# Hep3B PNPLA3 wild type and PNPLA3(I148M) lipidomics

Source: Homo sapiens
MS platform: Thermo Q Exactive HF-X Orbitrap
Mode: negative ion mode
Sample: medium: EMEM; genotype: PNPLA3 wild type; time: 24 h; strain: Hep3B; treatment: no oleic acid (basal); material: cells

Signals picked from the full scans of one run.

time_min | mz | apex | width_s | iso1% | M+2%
19.75 | 273.981 | 6.2e4 | 33 | - | -
19.75 | 248.994 | 5.3e4 | 11 | - | -
19.75 | 462.880 | 4.7e4 | 13 | - | -
19.76 | 248.980 | 8.1e4 | 4 | - | -
19.76 | 1415.994 | 6.6e4 | 10 | - | -
19.76 | 604.872 | 6.0e4 | 24 | - | -
19.76 | 394.892 | 4.2e4 | 10 | - | -
19.76 | 297.059 | 4.2e4 | 51 | - | -
19.78 | 274.977 | 2.1e5 | 34 | - | -
19.78 | 588.898 | 1.4e5 | 34 | - | -
19.78 | 308.916 | 5.8e4 | 10 | - | -
19.79 | 436.949 | 6.3e4 | 34 | - | -
19.79 | 572.925 | 6.2e4 | 6 | - | -
19.79 | 510.881 | 6.2e4 | 12 | - | -
19.79 | 471.404 | 6.2e4 | 74 | - | -
19.80 | 594.592 | 9.9e4 | 73 | - | -
19.80 | 249.029 | 8.4e4 | 7 | - | -
19.80 | 226.911 | 4.3e4 | 44 | - | -
19.82 | 1294.127 | 1.0e5 | 5 | 82 | 51
19.88 | 860.590 | 1.0e5 | 10 | 37 | -
19.88 | 715.613 | 6.8e4 | 27 | - | -
19.88 | 624.868 | 4.6e4 | 34 | - | -
19.92 | 650.869 | 4.3e4 | 27 | - | -
19.92 | 1493.964 | 4.1e4 | 12 | 119 | -
19.94 | 701.495 | 5.2e4 | 7 | - | -
19.95 | 569.515 | 7.1e4 | 26 | - | -
19.95 | 1378.982 | 6.8e4 | 11 | 56 | -
19.97 | 1430.009 | 2.2e5 | 13 | 84 | 52
19.97 | 216.981 | 4.8e4 | 10 | - | -
19.98 | 249.033 | 1.6e5 | 12 | - | -
19.98 | 248.975 | 1.4e5 | 6 | - | -
19.98 | 248.891 | 1.3e5 | 5 | - | -
19.98 | 541.484 | 9.1e4 | 74 | - | -
19.98 | 1457.029 | 9.0e4 | 15 | 60 | -
19.98 | 667.624 | 8.5e4 | 70 | - | -
19.98 | 407.169 | 7.3e4 | 16 | - | -
19.98 | 410.951 | 5.5e4 | 18 | - | -
19.98 | 401.926 | 4.8e4 | 9 | - | -
20.00 | 521.913 | 2.0e5 | 29 | - | -
20.00 | 593.588 | 1.8e5 | 102 | - | -
20.00 | 280.898 | 6.4e4 | 21 | - | -
20.00 | 556.881 | 5.4e4 | 7 | - | -
20.00 | 386.939 | 4.9e4 | 9 | - | -
20.00 | 716.616 | 4.5e4 | 24 | - | -
20.00 | 265.148 | 4.3e4 | 14 | - | -
20.00 | 352.988 | 4.1e4 | 12 | - | -
20.01 | 639.593 | 1.1e5 | 78 | - | -
20.01 | 1377.978 | 8.0e4 | 12 | - | -
20.02 | 850.787 | 6.2e4 | 5 | - | -
20.02 | 364.880 | 5.2e4 | 28 | - | -
20.05 | 735.582 | 1.9e5 | 26 | - | -
20.08 | 813.598 | 3.7e5 | 11 | 51 | 18
20.08 | 797.603 | 2.0e5 | 9 | 54 | 15
20.08 | 793.629 | 1.4e5 | 11 | 48 | -
20.08 | 762.601 | 1.1e5 | 26 | 54 | -
20.08 | 861.593 | 4.6e4 | 5 | - | -
20.08 | 844.596 | 4.3e4 | 10 | - | -
20.10 | 839.619 | 4.8e4 | 11 | 60 | 44
20.10 | 769.570 | 4.1e4 | 6 | - | -
20.10 | 625.577 | 4.0e4 | 40 | - | -
20.11 | 859.588 | 1.7e5 | 11 | - | -
20.11 | 214.364 | 4.3e4 | 7 | - | -
20.11 | 738.583 | 4.2e4 | 23 | - | -
20.13 | 607.604 | 1.4e5 | 125 | - | -
20.13 | 843.593 | 5.8e4 | 21 | - | -
20.14 | 724.873 | 5.0e4 | 27 | - | -
20.14 | 637.590 | 4.1e4 | 30 | - | -
20.16 | 656.885 | 1.2e5 | 28 | - | -
20.16 | 578.869 | 5.7e4 | 17 | - | -
20.16 | 606.947 | 4.9e4 | 16 | - | -
20.16 | 297.243 | 4.2e4 | 17 | - | -
20.16 | 692.856 | 4.0e4 | 11 | - | -
20.17 | 504.936 | 2.7e5 | 18 | - | -
20.17 | 536.884 | 1.9e5 | 34 | - | -
20.17 | 374.907 | 1.2e5 | 7 | - | -
20.17 | 430.069 | 8.2e4 | 62 | - | -
20.17 | 333.938 | 7.0e4 | 5 | - | -
20.17 | 367.961 | 5.7e4 | 17 | - | -
20.17 | 430.928 | 5.3e4 | 5 | - | -
20.17 | 248.713 | 5.2e4 | 7 | - | -
20.17 | 330.036 | 4.1e4 | 8 | - | -
20.17 | 436.877 | 4.0e4 | 16 | - | -
20.19 | 248.948 | 2.3e5 | 6 | - | -
20.19 | 249.030 | 1.9e5 | 8 | - | -
20.19 | 231.985 | 5.0e4 | 6 | - | -
20.20 | 362.941 | 1.4e5 | 24 | - | -
20.20 | 925.751 | 5.5e4 | 4 | 77 | -
20.20 | 224.999 | 5.0e4 | 13 | - | -
20.21 | 210.969 | 4.2e4 | 14 | - | -
20.23 | 901.750 | 3.7e5 | 5 | 72 | 26
20.23 | 404.929 | 1.1e5 | 10 | - | -
20.23 | 856.763 | 8.2e4 | 4 | 59 | -
20.23 | 865.706 | 4.2e4 | 5 | 88 | -
20.24 | 226.966 | 2.8e5 | 12 | - | -
20.24 | 336.942 | 1.0e5 | 9 | - | -
20.24 | 225.007 | 9.5e4 | 9 | - | -
20.24 | 285.909 | 6.4e4 | 13 | - | -
20.24 | 299.026 | 4.7e4 | 13 | - | -
20.24 | 268.954 | 4.6e4 | 13 | - | -
20.24 | 217.000 | 4.0e4 | 4 | - | -
